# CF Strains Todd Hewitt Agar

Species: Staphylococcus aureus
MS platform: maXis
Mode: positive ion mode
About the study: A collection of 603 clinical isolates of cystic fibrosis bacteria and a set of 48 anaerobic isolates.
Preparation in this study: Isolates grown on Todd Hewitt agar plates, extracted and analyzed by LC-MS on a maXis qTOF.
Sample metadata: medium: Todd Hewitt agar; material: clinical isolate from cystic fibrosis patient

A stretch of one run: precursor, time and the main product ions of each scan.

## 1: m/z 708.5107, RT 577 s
(108.0869, 21); (278.6911, 21); (300.1561, 16); (313.9848, 18); (327.1283, 20); (390.2387, 17); (495.2605, 35); (551.3280, 100); (552.3290, 22); (607.3944, 73); (608.3907, 44); (663.4567, 29); (664.4641, 30); (706.5082, 16)

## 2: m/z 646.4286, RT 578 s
(207.1371, 6); (208.1421, 5); (223.0964, 5); (234.1476, 18); (262.1435, 18); (280.1558, 11); (283.1225, 6); (414.2599, 7); (474.2800, 10); (534.3014, 11); (586.4053, 23); (587.4010, 9); (644.4117, 6); (646.4286, 100)

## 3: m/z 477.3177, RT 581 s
(93.0729, 12); (153.0545, 33); (154.0571, 20); (171.0660, 12); (176.0517, 9); (219.1414, 9); (253.0714, 12); (311.2958, 21); (365.1903, 32); (365.2823, 9); (366.1958, 8); (418.2040, 8); (429.4254, 8); (477.3154, 100)

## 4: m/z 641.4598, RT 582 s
(234.1493, 29); (262.1432, 56); (278.1382, 22); (280.1538, 100); (281.1597, 21); (298.1637, 43); (340.1725, 20); (410.2811, 28); (477.3174, 90); (532.2847, 28); (581.4284, 20); (584.3922, 30); (639.4183, 39); (639.4370, 44)

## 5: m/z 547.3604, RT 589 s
(157.0838, 100); (158.0885, 10); (159.0848, 12); (171.0082, 10); (189.0179, 10); (189.1643, 9); (219.1473, 10); (233.1697, 9); (301.1403, 10); (302.1467, 10); (413.2669, 59); (414.2671, 17); (500.3627, 9); (545.4193, 12)

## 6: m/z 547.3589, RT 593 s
(90.9751, 15); (157.0463, 14); (157.0842, 76); (158.0852, 29); (220.8041, 15); (221.2237, 16); (235.8575, 15); (301.1422, 33); (319.1591, 14); (392.4327, 19); (413.2626, 100); (414.2735, 24); (544.5319, 15); (545.4083, 22)

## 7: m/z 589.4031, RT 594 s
(69.0253, 11); (195.8715, 12); (197.1088, 21); (199.1296, 100); (214.1200, 11); (217.1354, 13); (279.1584, 12); (297.1766, 12); (378.2306, 15); (413.2624, 12); (414.2623, 11); (416.2780, 11); (586.3779, 15); (587.5490, 14)

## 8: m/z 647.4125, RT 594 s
(235.1355, 51); (247.2070, 16); (253.1461, 17); (260.1621, 23); (281.1377, 40); (282.1360, 22); (487.7857, 16); (519.3295, 16); (535.2804, 18); (587.3856, 20); (588.3944, 24); (645.4391, 20); (645.4715, 28); (647.4105, 100)

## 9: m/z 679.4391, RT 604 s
(147.0825, 13); (195.1016, 12); (239.0894, 23); (247.2040, 11); (335.1982, 13); (477.3145, 39); (507.2906, 17); (515.3192, 11); (532.3671, 12); (551.3243, 17); (663.4312, 12); (677.3502, 14); (677.4120, 56); (679.4330, 100)

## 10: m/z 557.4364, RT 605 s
(100.1211, 5); (216.9252, 5); (306.2691, 4); (311.2958, 5); (314.9789, 5); (455.2485, 4); (463.0950, 5); (473.0773, 5); (513.7963, 5); (516.9915, 5); (555.3740, 9); (555.4415, 4); (555.7227, 5); (557.4394, 100)

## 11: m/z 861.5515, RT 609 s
(415.1756, 84); (416.1744, 25); (471.2375, 89); (472.2415, 27); (527.3002, 100); (528.3031, 33); (563.2289, 19); (581.2382, 34); (582.2441, 22); (583.3592, 18); (619.2868, 12); (637.2968, 19); (731.4095, 29); (861.5559, 28)

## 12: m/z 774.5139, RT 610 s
(215.1444, 7); (334.1640, 7); (350.1570, 10); (352.1794, 6); (391.2091, 7); (496.3462, 7); (657.2884, 7); (662.3809, 7); (714.4847, 17); (718.4965, 10); (772.0231, 8); (772.0991, 7); (772.4919, 15); (774.5123, 100)

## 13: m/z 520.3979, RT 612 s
(132.1193, 8); (149.0251, 10); (190.1229, 18); (191.1078, 18); (232.1336, 21); (233.1367, 9); (250.1423, 100); (251.1437, 18); (254.1824, 7); (278.1365, 21); (296.1498, 19); (297.1523, 8); (408.2736, 18); (520.4015, 41)

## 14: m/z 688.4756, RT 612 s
(242.2845, 13); (251.0957, 17); (293.7159, 7); (437.8866, 7); (549.4916, 9); (551.4983, 36); (574.3250, 7); (576.3474, 20); (580.3372, 7); (611.4640, 8); (631.4377, 9); (685.4340, 15); (686.4487, 37); (688.4736, 100)

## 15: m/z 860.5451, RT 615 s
(133.0941, 17); (169.2030, 13); (361.1854, 14); (378.1880, 19); (410.7921, 15); (527.2955, 18); (575.3962, 13); (799.5197, 13); (800.5334, 18); (857.4863, 18); (857.6649, 17); (858.3708, 13); (858.5307, 26); (860.5515, 100)

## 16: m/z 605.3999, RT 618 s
(213.1123, 14); (225.0753, 18); (237.1477, 13); (297.2089, 17); (348.1586, 14); (354.3357, 18); (491.3169, 15); (493.2716, 20); (495.2633, 27); (545.3793, 16); (602.4349, 27); (603.4153, 31); (603.4891, 13); (605.4044, 100)

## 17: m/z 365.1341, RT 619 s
(109.1018, 80); (125.1306, 42); (149.0274, 54); (183.1805, 100); (184.8957, 61); (185.8864, 77); (207.1414, 94); (215.0638, 74); (244.0979, 51); (265.1014, 46); (305.1599, 90); (349.3313, 61); (363.1685, 57); (363.2367, 33)

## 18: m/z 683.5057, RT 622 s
(198.1015, 19); (228.0889, 22); (255.1503, 24); (308.1479, 59); (335.2102, 34); (519.3665, 100); (520.3658, 24); (617.5122, 26); (618.5157, 19); (626.4372, 25); (628.4514, 24); (645.3572, 21); (681.4600, 21); (683.4962, 46)

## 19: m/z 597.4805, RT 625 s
(133.0878, 18); (148.9307, 14); (190.2349, 23); (192.1381, 16); (218.1203, 15); (264.1200, 100); (282.1367, 14); (310.3173, 15); (363.1684, 25); (488.2975, 35); (489.3037, 22); (490.3133, 18); (595.3896, 31); (595.4495, 22)

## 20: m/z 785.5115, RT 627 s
(87.0437, 57); (108.0888, 26); (115.0777, 39); (200.1236, 48); (203.1265, 65); (210.8401, 21); (261.1655, 29); (274.0080, 21); (296.6803, 22); (617.2511, 21); (617.5094, 27); (727.5383, 32); (781.5352, 25); (785.5109, 100)

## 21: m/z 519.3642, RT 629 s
(80.9473, 14); (81.0707, 12); (102.0678, 14); (165.1603, 16); (204.1000, 16); (311.2884, 15); (324.3293, 12); (368.1328, 12); (369.0262, 16); (398.2310, 12); (407.2419, 39); (470.3092, 14); (517.3407, 20); (519.3628, 100)

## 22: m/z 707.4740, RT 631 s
(186.1281, 11); (234.0537, 10); (287.1508, 11); (336.1754, 12); (337.1018, 10); (371.1552, 10); (435.2995, 10); (634.6448, 10); (646.4593, 14); (647.4662, 13); (705.4493, 21); (705.5076, 20); (705.9171, 11); (707.4697, 100)

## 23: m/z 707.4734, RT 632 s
(145.0672, 17); (158.1223, 17); (175.1299, 26); (235.1259, 18); (316.1235, 17); (594.3810, 16); (607.3896, 17); (646.4641, 27); (647.4636, 23); (704.5096, 17); (705.4464, 36); (705.4895, 21); (705.5003, 40); (707.4726, 100)

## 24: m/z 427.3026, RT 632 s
(88.0732, 9); (107.9754, 14); (125.0932, 10); (162.0484, 10); (223.0969, 9); (223.1298, 9); (229.7433, 9); (242.1396, 10); (324.3087, 10); (389.1169, 9); (425.1360, 9); (425.2859, 13); (425.3664, 12); (427.3046, 100)

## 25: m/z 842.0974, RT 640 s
(87.0441, 34); (117.0898, 60); (175.1335, 86); (186.1228, 100); (203.1775, 31); (215.1456, 72); (233.1719, 66); (248.1642, 36); (262.2248, 30); (273.1817, 41); (429.2632, 39); (617.5042, 66); (771.4628, 30); (842.0995, 47)

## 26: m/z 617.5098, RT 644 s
(122.1004, 35); (175.1346, 28); (198.0814, 28); (199.1292, 28); (231.1882, 28); (475.3319, 29); (486.4568, 34); (559.5117, 30); (561.3265, 30); (562.0756, 30); (614.8874, 30); (615.4560, 52); (615.5739, 100); (617.5182, 37)

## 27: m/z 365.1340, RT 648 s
(60.9073, 70); (93.0690, 83); (107.9649, 77); (109.1019, 93); (204.0631, 70); (241.1718, 74); (246.0275, 71); (249.1461, 87); (252.0759, 86); (324.3300, 90); (335.3917, 80); (341.2456, 100); (349.3119, 69); (365.1385, 80)

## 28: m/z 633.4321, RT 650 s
(148.0388, 13); (201.1032, 11); (213.0074, 12); (336.3201, 13); (363.2854, 12); (469.3909, 13); (497.0009, 11); (521.3093, 58); (522.3063, 24); (549.2405, 12); (585.4147, 19); (612.7102, 12); (631.4048, 26); (633.4310, 100)

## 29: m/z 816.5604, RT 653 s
(117.0916, 17); (177.1163, 7); (185.9897, 7); (200.1239, 16); (237.1847, 8); (283.1151, 9); (362.1549, 12); (391.2783, 10); (466.7300, 7); (554.8797, 7); (756.5319, 20); (814.5400, 42); (815.0303, 25); (816.5592, 100)

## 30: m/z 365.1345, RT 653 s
(91.0587, 100); (105.0314, 74); (156.1733, 65); (158.9606, 91); (161.0200, 82); (180.1959, 73); (183.1809, 85); (185.8895, 61); (238.2973, 85); (271.2906, 74); (307.1048, 65); (321.1230, 61); (321.1657, 74); (362.2643, 71)

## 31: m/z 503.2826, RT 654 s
(97.0675, 16); (171.0289, 15); (201.0727, 16); (301.2005, 16); (362.1961, 18); (411.2852, 17); (443.4035, 16); (457.2803, 49); (458.2816, 15); (475.4757, 19); (501.2879, 18); (501.3712, 26); (501.4199, 21); (503.2819, 100)

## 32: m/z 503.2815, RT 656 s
(74.0074, 13); (143.0814, 11); (149.0951, 13); (165.0934, 13); (227.1074, 15); (313.2058, 12); (337.9625, 11); (371.1616, 18); (457.2697, 26); (458.2764, 12); (476.5630, 12); (492.0847, 11); (501.4254, 21); (503.2794, 100)

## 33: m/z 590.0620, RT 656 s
(118.0941, 9); (181.0850, 10); (214.1374, 15); (233.1810, 12); (245.1982, 10); (261.1669, 10); (346.3351, 11); (380.2554, 10); (445.2544, 10); (479.3793, 9); (587.5469, 100); (588.3853, 21); (588.5504, 50); (590.0533, 17)

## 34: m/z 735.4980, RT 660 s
(113.0995, 9); (237.0771, 11); (239.0904, 11); (257.0935, 12); (563.3530, 11); (597.4886, 11); (617.5007, 15); (619.4081, 9); (673.4517, 14); (731.5195, 13); (732.5206, 9); (733.4801, 52); (733.9781, 17); (735.5019, 100)

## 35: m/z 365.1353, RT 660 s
(162.9932, 68); (184.1664, 100); (210.0959, 62); (243.0956, 100); (252.8717, 72); (255.1274, 87); (268.2958, 81); (275.1048, 100); (299.0028, 51); (324.0929, 60); (349.3149, 75); (354.4325, 57)

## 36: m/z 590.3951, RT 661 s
(130.1544, 12); (179.1800, 12); (186.1193, 14); (215.1424, 24); (243.2907, 13); (280.3521, 12); (423.1076, 15); (459.3111, 13); (564.3867, 15); (587.4908, 21); (587.5451, 100); (588.4326, 12); (588.5498, 48); (590.4005, 23)

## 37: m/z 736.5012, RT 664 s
(135.0786, 27); (221.0816, 40); (239.0891, 63); (240.0892, 25); (257.0981, 26); (279.0908, 27); (391.2752, 34); (597.5010, 37); (617.5062, 31); (675.4799, 28); (697.4687, 28); (733.4815, 69); (734.5062, 64); (736.4926, 100)

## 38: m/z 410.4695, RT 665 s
(107.0763, 11); (107.9689, 11); (125.9771, 12); (172.1119, 14); (183.1886, 12); (191.0936, 17); (213.2310, 13); (214.2547, 14); (216.9248, 10); (242.2905, 12); (296.1976, 13); (355.9949, 13); (371.1791, 14); (410.4657, 100)

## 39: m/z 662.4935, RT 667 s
(115.0869, 9); (131.0336, 9); (221.1169, 8); (260.1592, 8); (344.8828, 8); (357.1958, 9); (410.3493, 9); (421.2806, 9); (439.2096, 8); (492.5464, 11); (550.3744, 17); (660.4686, 15); (660.6127, 10); (662.4923, 100)

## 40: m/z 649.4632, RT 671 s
(211.0603, 6); (213.0740, 25); (229.0706, 5); (322.1623, 4); (365.1929, 4); (425.2119, 5); (477.3122, 5); (535.3198, 11); (537.3378, 24); (538.3366, 6); (539.3495, 4); (589.4467, 8); (647.4429, 35); (649.4638, 100)

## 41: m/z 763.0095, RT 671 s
(117.0983, 48); (175.1313, 49); (206.1424, 69); (258.1560, 46); (280.1793, 50); (409.2695, 48); (538.8544, 45); (678.2305, 45); (759.5722, 89); (760.4659, 45); (760.5279, 83); (760.5762, 97); (761.5062, 59); (763.0040, 100)

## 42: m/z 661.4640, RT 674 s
(193.1248, 17); (210.0562, 19); (211.2073, 21); (233.1921, 23); (233.2308, 16); (477.3249, 17); (489.3170, 36); (541.4247, 17); (559.4268, 17); (591.5021, 17); (658.5181, 16); (659.0692, 20); (659.4687, 18); (661.4625, 100)

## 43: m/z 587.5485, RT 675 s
(226.9582, 10); (236.1813, 9); (258.1532, 12); (314.2031, 11); (319.2587, 10); (327.3187, 10); (335.2862, 10); (365.1606, 10); (454.9391, 10); (480.9313, 9); (583.9029, 12); (585.6816, 10); (585.8837, 19); (587.5427, 100)

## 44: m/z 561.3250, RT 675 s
(242.2846, 9); (251.7700, 11); (274.9173, 10); (281.1755, 13); (282.2719, 16); (345.1938, 9); (375.0310, 10); (467.9200, 10); (501.4332, 17); (515.3224, 12); (517.3304, 10); (559.3778, 51); (559.5128, 100); (561.3253, 62)

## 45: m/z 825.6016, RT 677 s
(137.1102, 20); (266.0962, 19); (315.2045, 21); (352.1698, 28); (389.2080, 21); (477.3244, 61); (487.8044, 20); (575.3406, 19); (617.5272, 24); (618.5079, 23); (805.3559, 19); (821.5408, 21); (821.6284, 22); (825.5950, 100)

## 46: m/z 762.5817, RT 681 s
(117.0905, 20); (175.1383, 15); (200.1254, 15); (233.1693, 24); (255.1593, 20); (261.1754, 24); (291.2137, 14); (617.5057, 17); (618.5164, 21); (692.4589, 15); (759.5731, 40); (760.4878, 31); (760.5749, 24); (762.5826, 100)

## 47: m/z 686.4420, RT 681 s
(135.1063, 18); (161.0802, 19); (239.0984, 20); (242.1606, 18); (297.3107, 19); (356.0738, 17); (466.9696, 19); (562.3020, 19); (617.5074, 100); (618.5119, 42); (619.5311, 18); (683.5873, 19); (684.5397, 18); (686.4380, 63)

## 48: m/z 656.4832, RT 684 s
(108.0926, 26); (176.1749, 14); (225.0726, 28); (264.1253, 35); (266.1406, 14); (335.2485, 14); (432.2405, 29); (508.5758, 14); (544.3608, 29); (544.4744, 13); (545.3664, 42); (546.3705, 39); (654.1937, 16); (656.4826, 100)

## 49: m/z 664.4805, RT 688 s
(137.1057, 8); (179.0768, 6); (219.1444, 7); (273.1831, 7); (305.8727, 7); (429.0507, 8); (489.3245, 9); (497.7071, 6); (553.8640, 8); (576.3381, 7); (661.4650, 100); (662.4667, 61); (662.6578, 7); (664.4811, 33)

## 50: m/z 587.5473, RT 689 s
(101.0960, 13); (133.0897, 13); (147.1067, 12); (162.9983, 11); (175.1004, 11); (184.9011, 15); (226.9519, 12); (255.9410, 12); (364.2110, 13); (371.1599, 13); (481.4583, 11); (528.0372, 13); (585.3345, 13); (587.5484, 100)

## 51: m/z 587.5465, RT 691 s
(86.9069, 15); (90.9749, 13); (95.0875, 14); (109.1038, 14); (118.0833, 16); (176.0672, 17); (216.9193, 20); (299.1881, 15); (349.2787, 17); (428.1726, 14); (529.8058, 19); (539.3660, 13); (543.4736, 18); (587.5475, 100)

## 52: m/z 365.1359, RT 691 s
(76.0028, 52); (90.9768, 68); (101.0758, 80); (162.9930, 60); (163.9868, 44); (183.1856, 49); (203.1776, 49); (296.9949, 44); (305.1628, 51); (308.1218, 51); (324.3645, 49); (349.3196, 100)

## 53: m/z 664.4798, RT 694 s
(157.0985, 19); (179.1456, 17); (219.1381, 15); (226.9511, 22); (243.0864, 15); (244.0823, 15); (287.6960, 19); (404.0917, 16); (474.3486, 15); (544.0909, 15); (591.3618, 18); (661.4612, 100); (662.4705, 54); (664.4823, 92)

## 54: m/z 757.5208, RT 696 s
(76.9083, 100); (87.0422, 78); (122.1045, 79); (131.0334, 73); (177.1177, 81); (200.1315, 90); (215.1478, 91); (258.1668, 81); (261.1762, 81); (323.7380, 74); (403.2560, 84); (417.3002, 77); (425.2033, 73); (755.5244, 79)

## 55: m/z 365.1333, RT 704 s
(91.0525, 98); (163.1247, 74); (183.1853, 100); (185.1736, 65); (223.1281, 77); (240.1316, 50); (244.2834, 56); (284.2963, 63); (323.0942, 61); (331.1805, 40); (349.3264, 71)

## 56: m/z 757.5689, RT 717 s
(229.1556, 6); (255.1562, 6); (261.1706, 7); (355.0764, 7); (389.2443, 6); (432.2454, 10); (486.8914, 7); (490.4818, 6); (536.9323, 6); (616.0765, 6); (645.4436, 12); (655.4189, 6); (659.4763, 7); (757.5704, 100)

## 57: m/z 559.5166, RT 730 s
(158.9632, 24); (216.9224, 21); (220.9492, 21); (243.1149, 22); (272.9730, 22); (282.9788, 22); (309.2021, 22); (310.3042, 23); (323.1711, 23); (461.2704, 22); (513.7922, 25); (518.9781, 23); (557.5027, 36); (559.5164, 100)

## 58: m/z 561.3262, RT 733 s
(158.9592, 23); (282.2769, 20); (401.2086, 16); (474.3540, 15); (513.3881, 17); (515.3152, 39); (516.3291, 18); (525.3240, 16); (529.3046, 18); (558.5598, 17); (559.3807, 47); (559.4264, 16); (559.5178, 97); (561.3220, 100)

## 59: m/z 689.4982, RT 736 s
(176.0666, 15); (190.8690, 14); (216.9209, 13); (251.1306, 13); (362.9190, 13); (397.3876, 14); (473.2814, 13); (549.4887, 19); (577.3668, 67); (579.1007, 12); (621.0668, 12); (686.4399, 16); (687.4460, 14); (689.4951, 100)

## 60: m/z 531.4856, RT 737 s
(86.0939, 12); (107.9652, 13); (134.0139, 15); (162.0494, 19); (175.0407, 19); (184.8837, 15); (188.0618, 12); (295.0403, 13); (347.0403, 12); (348.1337, 12); (482.3869, 12); (501.4585, 14); (529.4151, 16); (531.4880, 100)

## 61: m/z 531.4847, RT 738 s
(90.9794, 15); (135.0077, 22); (151.0908, 13); (176.0663, 17); (182.9664, 13); (190.9738, 13); (284.2478, 13); (311.0937, 14); (331.1653, 14); (463.2252, 16); (524.8065, 15); (529.1464, 13); (529.4955, 14); (531.4819, 100)

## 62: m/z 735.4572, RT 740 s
(120.9746, 17); (158.9636, 17); (226.9569, 19); (230.1113, 16); (312.0409, 19); (355.3331, 17); (400.2600, 16); (452.3027, 16); (465.3152, 15); (495.2680, 16); (552.9630, 17); (733.4678, 17); (733.5307, 20); (735.4573, 100)

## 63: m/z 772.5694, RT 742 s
(239.0838, 15); (245.7382, 14); (292.0869, 13); (320.6533, 15); (348.2743, 16); (360.9530, 15); (378.2764, 24); (391.2868, 16); (392.2881, 25); (402.0934, 14); (519.3708, 13); (621.3195, 14); (770.5173, 14); (772.5743, 100)

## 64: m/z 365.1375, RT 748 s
(149.0231, 56); (161.0177, 80); (162.0476, 85); (181.7875, 77); (183.1812, 63); (183.2081, 80); (184.8937, 80); (185.1533, 91); (225.1177, 100); (253.0086, 58); (278.2107, 91); (294.2242, 56); (296.1201, 57); (363.1602, 61)

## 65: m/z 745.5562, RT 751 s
(161.1335, 19); (195.0033, 43); (252.8786, 18); (270.1295, 19); (275.9237, 18); (314.2104, 22); (388.2386, 18); (402.8826, 18); (423.2563, 18); (469.1381, 20); (593.1337, 19); (633.4268, 22); (743.6060, 20); (745.5574, 100)

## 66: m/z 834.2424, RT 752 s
(149.0450, 20); (167.0496, 19); (221.0864, 18); (225.0368, 22); (239.0981, 48); (252.7332, 18); (273.2062, 21); (299.0589, 57); (355.0699, 100); (356.0656, 50); (358.0739, 19); (359.0265, 44); (363.2109, 17); (429.0923, 32)

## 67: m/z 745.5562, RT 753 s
(48.9888, 9); (177.0661, 10); (195.0107, 9); (229.1470, 11); (247.1113, 9); (331.2149, 10); (335.1847, 9); (391.0444, 10); (405.7448, 10); (421.8017, 11); (577.3124, 12); (598.1846, 9); (743.4160, 9); (745.5592, 100)

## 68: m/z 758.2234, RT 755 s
(226.9502, 29); (281.0501, 57); (299.0629, 100); (300.0664, 35); (301.0616, 46); (355.0683, 44); (356.0700, 31); (359.0238, 42); (360.0403, 32); (385.7124, 28); (415.0341, 58); (429.0874, 72); (503.1047, 55); (505.0962, 42)

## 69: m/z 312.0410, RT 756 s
(74.0607, 61); (85.1024, 46); (107.0601, 42); (107.9689, 47); (115.0553, 42); (146.0576, 41); (172.1227, 44); (175.0601, 50); (176.0685, 100); (188.0750, 43); (189.0714, 40); (212.1675, 46); (227.0842, 43); (271.1599, 41)

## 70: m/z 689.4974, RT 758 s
(88.1142, 10); (89.0591, 9); (151.0732, 10); (176.0887, 10); (216.9195, 18); (241.0765, 11); (467.3317, 10); (550.4822, 12); (577.3735, 25); (578.3738, 14); (579.3925, 11); (598.7294, 9); (687.5796, 9); (689.4964, 100)

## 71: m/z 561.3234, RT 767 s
(159.9675, 14); (162.0510, 16); (183.0547, 15); (195.9976, 16); (290.9363, 14); (363.0519, 15); (450.6841, 16); (516.2649, 14); (536.8553, 14); (559.3096, 18); (559.3826, 95); (559.5210, 55); (559.5743, 14); (561.3262, 100)

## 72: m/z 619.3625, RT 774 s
(101.1137, 19); (161.0242, 19); (242.2898, 16); (290.9549, 18); (338.3531, 18); (346.2421, 17); (358.1389, 16); (537.3849, 32); (573.3528, 19); (588.3571, 18); (599.2954, 16); (616.5710, 27); (617.4059, 54); (619.3624, 100)

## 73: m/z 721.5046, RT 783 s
(49.9577, 11); (133.0887, 11); (226.9494, 13); (371.2373, 11); (420.8881, 9); (495.2787, 14); (551.3257, 14); (552.3268, 9); (576.5001, 10); (577.5121, 18); (607.4020, 19); (663.4579, 12); (685.4340, 100); (719.4575, 18)

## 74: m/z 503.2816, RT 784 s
(96.0305, 13); (121.0684, 12); (142.0590, 13); (142.1609, 15); (162.0474, 13); (262.9380, 15); (319.9559, 14); (371.1629, 17); (399.2483, 15); (411.2697, 13); (457.2838, 28); (501.3423, 16); (501.3750, 18); (503.2775, 100)

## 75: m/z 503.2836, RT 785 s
(123.1222, 17); (133.9032, 18); (184.8887, 16); (190.1665, 17); (216.9255, 19); (229.0749, 16); (243.1150, 17); (320.8669, 31); (331.2260, 20); (457.2814, 32); (458.2904, 16); (500.3545, 17); (500.4034, 15); (503.2854, 100)

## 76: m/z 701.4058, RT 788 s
(90.9779, 15); (115.0721, 16); (206.1349, 16); (226.9513, 52); (298.0959, 14); (362.9261, 33); (415.2772, 14); (430.9170, 15); (503.3096, 15); (607.3906, 14); (683.5421, 14); (698.4926, 20); (699.4736, 15); (701.4025, 100)

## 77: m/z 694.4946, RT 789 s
(158.9664, 19); (216.9240, 18); (226.9495, 36); (495.2680, 46); (549.4930, 42); (551.3282, 43); (551.4974, 51); (552.3353, 51); (552.5156, 20); (607.3876, 100); (608.3919, 27); (609.3984, 27); (663.4553, 82); (664.4517, 52)

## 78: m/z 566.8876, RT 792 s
(90.9758, 13); (123.8839, 7); (152.0761, 7); (158.9626, 47); (159.9668, 7); (184.8955, 7); (185.8889, 7); (208.8902, 7); (226.9509, 100); (228.9626, 7); (270.9265, 7); (388.9781, 6); (436.1860, 7); (564.5474, 8)

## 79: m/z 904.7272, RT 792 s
(158.9604, 11); (226.9506, 21); (242.2831, 100); (243.2886, 34); (247.1610, 15); (362.9271, 31); (430.9099, 30); (498.8969, 23); (566.8881, 11); (607.3835, 19); (608.3936, 11); (663.4532, 10); (762.5027, 11); (764.5144, 11)

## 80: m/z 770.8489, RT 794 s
(110.0694, 16); (158.9639, 19); (226.9498, 100); (268.9441, 8); (294.9352, 9); (344.9273, 9); (362.9283, 49); (430.9146, 31); (467.2013, 8); (566.8835, 9); (634.8732, 9); (685.4404, 9); (702.8601, 10); (767.4791, 9)

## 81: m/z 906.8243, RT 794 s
(216.9202, 18); (226.9566, 54); (242.2821, 100); (243.2843, 27); (247.1629, 25); (311.2585, 17); (362.9267, 25); (430.9115, 43); (498.9095, 28); (566.8793, 16); (566.9130, 18); (577.5210, 22); (607.3884, 20); (737.4993, 15)
